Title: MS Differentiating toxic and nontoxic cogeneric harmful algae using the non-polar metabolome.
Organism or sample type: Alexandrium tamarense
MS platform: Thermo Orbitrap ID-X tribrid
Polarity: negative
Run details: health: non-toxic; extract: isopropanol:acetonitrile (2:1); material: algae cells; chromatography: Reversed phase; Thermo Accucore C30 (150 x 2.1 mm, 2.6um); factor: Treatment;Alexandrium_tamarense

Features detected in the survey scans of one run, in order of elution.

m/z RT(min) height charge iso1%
170.833 0.11 2.4e5 1 6
205.840 0.12 4.0e5 - -
215.869 0.12 2.8e5 - -
219.846 0.12 2.1e5 - -
257.820 0.12 2.0e5 - -
217.866 0.12 1.9e5 - -
349.944 0.12 1.3e5 - -
207.837 0.13 3.9e5 - -
255.823 0.13 2.2e5 - -
209.834 0.13 1.3e5 - -
341.913 0.13 1.3e5 - -
221.843 0.13 1.3e5 - -
339.916 0.13 1.2e5 - -
199.805 0.14 2.1e5 - -
197.808 0.16 4.1e5 - -
195.811 0.16 3.2e5 - -
212.911 0.16 9.8e4 - -
153.868 0.19 1.1e5 - -
172.830 0.33 1.7e5 - -
170.833 0.37 2.8e5 - -
212.911 0.66 1.4e5 - -
163.897 0.66 1.4e5 - -
173.926 0.71 3.3e5 - -
748.277 0.71 2.1e5 2 79
747.269 0.71 1.6e5 - -
231.932 0.71 1.2e5 - -
614.900 0.72 3.5e5 - -
1263.391 0.72 1.8e5 1 53
187.083 0.72 1.4e5 - -
246.960 0.72 1.1e5 - -
454.927 0.73 6.4e5 1 40
226.966 0.73 5.8e5 - -
340.946 0.73 5.7e5 1 25
173.030 0.73 4.8e5 1 12
165.837 0.73 3.3e5 - -
276.954 0.73 3.0e5 - -
390.934 0.73 2.9e5 - -
330.917 0.73 2.8e5 - -
568.907 0.73 2.3e5 - -
616.898 0.73 2.2e5 1 54
